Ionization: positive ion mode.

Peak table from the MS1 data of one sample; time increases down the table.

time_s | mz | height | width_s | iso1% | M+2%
964 | 687.663 | 2.0e1 | 7 | - | -
964 | 399.308 | 1.9e1 | 4 | - | -
964 | 170.102 | 1.4e1 | 4 | - | -
964 | 705.517 | 1.4e1 | 3 | - | -
964 | 702.698 | 2.7e1 | 5 | - | -
964 | 699.649 | 2.3e1 | 7 | - | -
964 | 612.635 | 2.2e1 | 4 | - | -
964 | 751.512 | 1.7e1 | 4 | - | -
964 | 380.342 | 1.5e1 | 5 | - | -
964 | 341.267 | 1.5e1 | 3 | - | -
964 | 327.257 | 1.3e1 | 6 | - | -
964 | 639.684 | 1.1e1 | 4 | - | -
965 | 593.583 | 5.1e1 | 30 | - | -
965 | 602.563 | 4.8e1 | 3 | - | -
965 | 141.000 | 4.2e1 | 13 | - | -
965 | 607.603 | 4.2e1 | 5 | - | -
965 | 243.890 | 3.7e1 | 7 | - | -
965 | 600.546 | 3.4e1 | 3 | - | -
965 | 643.605 | 2.7e1 | 8 | - | -
965 | 655.610 | 2.4e1 | 5 | - | -
965 | 626.656 | 1.5e1 | 3 | - | -
965 | 524.514 | 4.1e1 | 12 | - | -
965 | 548.519 | 4.1e1 | 13 | - | -
965 | 690.675 | 3.8e1 | 4 | - | -
965 | 615.558 | 3.8e1 | 10 | - | -
965 | 684.635 | 2.6e1 | 3 | - | -
965 | 103.961 | 2.4e1 | 7 | - | -
965 | 532.490 | 2.1e1 | 8 | - | -
965 | 102.131 | 2.1e1 | 19 | - | -
965 | 284.919 | 1.9e1 | 3 | - | -
965 | 440.362 | 1.1e1 | 3 | - | -
966 | 550.533 | 5.5e1 | 7 | - | -
966 | 650.662 | 4.9e1 | 7 | - | -
966 | 638.656 | 4.7e1 | 23 | - | -
966 | 658.613 | 3.8e1 | 4 | - | -
966 | 676.682 | 3.5e1 | 6 | - | -
966 | 558.498 | 2.9e1 | 2 | - | -
966 | 730.702 | 2.3e1 | 6 | - | -
966 | 726.690 | 2.2e1 | 5 | - | -
966 | 102.089 | 2.0e1 | 4 | - | -
966 | 651.418 | 1.6e1 | 3 | - | -
966 | 438.392 | 1.2e1 | 5 | - | -
966 | 568.582 | 5.9e1 | 29 | - | -
966 | 616.585 | 4.5e1 | 10 | - | -
966 | 522.505 | 4.4e1 | 16 | - | -
966 | 589.548 | 3.6e1 | 8 | - | -
966 | 510.501 | 3.4e1 | 5 | - | -
966 | 724.692 | 1.5e1 | 3 | - | -
966 | 250.185 | 1.4e1 | 5 | - | -
967 | 590.571 | 5.7e1 | 10 | - | -
967 | 644.603 | 3.8e1 | 3 | - | -
967 | 666.677 | 3.5e1 | 5 | - | -
967 | 563.525 | 3.4e1 | 8 | - | -
967 | 575.535 | 3.4e1 | 5 | - | -
967 | 555.572 | 2.8e1 | 24 | - | -
967 | 613.524 | 1.9e1 | 6 | - | -
967 | 624.635 | 5.6e1 | 12 | - | -
967 | 574.535 | 3.8e1 | 19 | - | -
967 | 645.609 | 3.3e1 | 11 | - | -
967 | 696.655 | 2.1e1 | 6 | - | -
967 | 577.399 | 1.8e1 | 6 | - | -
967 | 504.448 | 1.5e1 | 6 | - | -
967 | 273.179 | 1.3e1 | 3 | - | -
967 | 533.371 | 1.2e1 | 9 | - | -
967 | 165.993 | 1.2e1 | 8 | - | -
968 | 538.535 | 5.4e1 | 20 | - | -
968 | 607.595 | 4.6e1 | 4 | - | -
968 | 652.675 | 4.2e1 | 8 | - | -
968 | 595.599 | 3.6e1 | 8 | - | -
968 | 675.665 | 2.9e1 | 4 | - | -
968 | 498.507 | 2.8e1 | 9 | - | -
968 | 671.629 | 2.5e1 | 3 | - | -
968 | 561.515 | 2.2e1 | 5 | - | -
968 | 562.541 | 5.4e1 | 8 | - | -
968 | 619.609 | 3.5e1 | 4 | - | -
968 | 512.515 | 3.3e1 | 5 | - | -
968 | 145.959 | 2.3e1 | 17 | - | -
968 | 495.469 | 2.0e1 | 6 | - | -
968 | 384.354 | 1.9e1 | 7 | - | -
968 | 484.385 | 1.7e1 | 3 | - | -
968 | 459.344 | 1.1e1 | 3 | - | -
969 | 605.569 | 3.9e1 | 5 | - | -
969 | 553.559 | 3.8e1 | 4 | - | -
969 | 586.533 | 3.6e1 | 10 | - | -
969 | 537.524 | 3.5e1 | 8 | - | -
969 | 182.965 | 2.8e1 | 8 | - | -
969 | 643.594 | 2.6e1 | 4 | - | -
969 | 571.482 | 2.1e1 | 7 | - | -
969 | 509.484 | 2.1e1 | 4 | - | -
969 | 327.246 | 1.6e1 | 4 | - | -
969 | 619.600 | 4.2e1 | 13 | - | -
969 | 614.560 | 2.9e1 | 6 | - | -
969 | 697.638 | 2.5e1 | 5 | - | -
969 | 313.242 | 2.4e1 | 13 | - | -
969 | 481.453 | 1.7e1 | 3 | - | -
970 | 656.603 | 3.5e1 | 6 | - | -
970 | 694.674 | 3.4e1 | 3 | - | -
970 | 927.242 | 2.4e1 | 5 | - | -
970 | 518.469 | 2.0e1 | 11 | - | -
970 | 415.308 | 1.7e1 | 8 | - | -
970 | 143.963 | 4.2e1 | 3 | - | -
970 | 561.532 | 3.0e1 | 3 | - | -
970 | 380.340 | 1.4e1 | 9 | - | -
971 | 646.628 | 4.2e1 | 4 | - | -
971 | 617.577 | 3.6e1 | 3 | - | -
971 | 551.540 | 3.6e1 | 5 | - | -
971 | 319.300 | 3.5e1 | 3 | - | -
971 | 512.522 | 3.5e1 | 3 | - | -
971 | 569.588 | 2.6e1 | 10 | - | -
971 | 679.698 | 2.4e1 | 7 | - | -
971 | 399.307 | 2.4e1 | 5 | - | -
971 | 711.651 | 1.9e1 | 10 | - | -
971 | 751.527 | 1.7e1 | 6 | - | -
971 | 699.666 | 1.7e1 | 5 | - | -
971 | 599.396 | 1.3e1 | 4 | - | -
971 | 526.542 | 4.1e1 | 5 | - | -
971 | 482.471 | 3.3e1 | 2 | - | -
971 | 525.517 | 2.7e1 | 11 | - | -
971 | 496.480 | 2.6e1 | 3 | - | -
971 | 669.607 | 1.9e1 | 4 | - | -
971 | 273.171 | 1.8e1 | 6 | - | -
972 | 648.637 | 5.9e1 | 15 | - | -
972 | 660.646 | 5.1e1 | 9 | - | -
972 | 337.338 | 4.9e1 | 4 | - | -
972 | 688.671 | 3.6e1 | 4 | - | -
972 | 678.682 | 3.4e1 | 7 | - | -
972 | 665.670 | 3.1e1 | 4 | - | -
972 | 560.513 | 3.0e1 | 5 | - | -
972 | 625.643 | 2.1e1 | 5 | - | -
972 | 136.023 | 1.4e1 | 11 | - | -
972 | 651.496 | 1.4e1 | 5 | - | -
972 | 610.625 | 5.5e1 | 7 | - | -
972 | 579.569 | 4.2e1 | 3 | - | -
972 | 595.592 | 3.4e1 | 7 | - | -
972 | 584.521 | 3.1e1 | 4 | - | -
972 | 740.692 | 2.1e1 | 6 | - | -
972 | 506.476 | 2.1e1 | 6 | - | -
973 | 568.579 | 5.9e1 | 5 | - | -
973 | 522.509 | 4.1e1 | 7 | - | -
973 | 143.965 | 3.6e1 | 16 | - | -
973 | 675.641 | 3.3e1 | 3 | - | -
973 | 683.621 | 2.1e1 | 4 | - | -
973 | 509.494 | 2.1e1 | 16 | - | -
973 | 725.671 | 1.9e1 | 3 | - | -
973 | 310.314 | 1.9e1 | 5 | - | -
973 | 355.279 | 1.7e1 | 6 | - | -
973 | 550.539 | 5.4e1 | 15 | - | -
973 | 536.519 | 4.6e1 | 7 | - | -
973 | 631.595 | 4.0e1 | 17 | - | -
973 | 649.653 | 3.9e1 | 8 | - | -
973 | 567.421 | 3.1e1 | 3 | - | -
973 | 510.513 | 3.0e1 | 3 | - | -
973 | 710.675 | 2.7e1 | 8 | - | -
973 | 718.705 | 2.3e1 | 6 | - | -
973 | 667.702 | 2.1e1 | 7 | - | -
973 | 228.201 | 1.1e1 | 3 | - | -
974 | 576.550 | 5.6e1 | 23 | - | -
974 | 637.644 | 4.2e1 | 15 | - | -
974 | 635.630 | 4.1e1 | 17 | - | -
974 | 534.493 | 3.2e1 | 2 | - | -
974 | 601.541 | 3.0e1 | 4 | - | -
974 | 511.503 | 2.4e1 | 7 | - | -
974 | 715.199 | 2.0e1 | 9 | - | -
974 | 223.988 | 1.5e1 | 5 | - | -
974 | 621.616 | 4.3e1 | 18 | - | -
974 | 633.607 | 4.3e1 | 5 | - | -
974 | 567.565 | 3.9e1 | 12 | - | -
974 | 927.263 | 2.3e1 | 7 | - | -
974 | 568.432 | 2.0e1 | 3 | - | -
974 | 495.474 | 1.4e1 | 9 | - | -
975 | 636.633 | 6.0e1 | 6 | - | -
975 | 652.659 | 4.5e1 | 4 | - | -
975 | 603.560 | 3.0e1 | 4 | - | -
975 | 535.506 | 2.7e1 | 5 | - | -
975 | 413.272 | 2.6e1 | 9 | - | -
975 | 740.707 | 1.9e1 | 3 | - | -
975 | 284.918 | 1.6e1 | 6 | - | -
975 | 341.265 | 1.5e1 | 3 | - | -
975 | 677.648 | 3.4e1 | 2 | - | -
975 | 510.498 | 3.1e1 | 3 | - | -
975 | 641.573 | 2.4e1 | 6 | - | -
975 | 697.627 | 2.0e1 | 3 | - | -
976 | 674.659 | 4.4e1 | 22 | - | -
976 | 616.583 | 4.2e1 | 3 | - | -
976 | 537.514 | 3.1e1 | 9 | - | -
976 | 715.661 | 2.8e1 | 4 | - | -
976 | 554.559 | 5.1e1 | 3 | - | -
976 | 647.617 | 4.3e1 | 5 | - | -
976 | 534.510 | 3.4e1 | 3 | - | -
976 | 526.523 | 3.3e1 | 4 | - | -
976 | 401.295 | 3.1e1 | 8 | - | -
976 | 572.515 | 2.9e1 | 3 | - | -
976 | 485.388 | 1.3e1 | 3 | - | -
976 | 796.554 | 1.2e1 | 3 | - | -
977 | 577.546 | 3.8e1 | 10 | - | -
977 | 673.631 | 3.4e1 | 12 | - | -
977 | 508.484 | 3.0e1 | 15 | - | -
977 | 539.537 | 2.9e1 | 12 | - | -
977 | 615.568 | 2.6e1 | 3 | - | -
977 | 667.579 | 1.5e1 | 5 | - | -
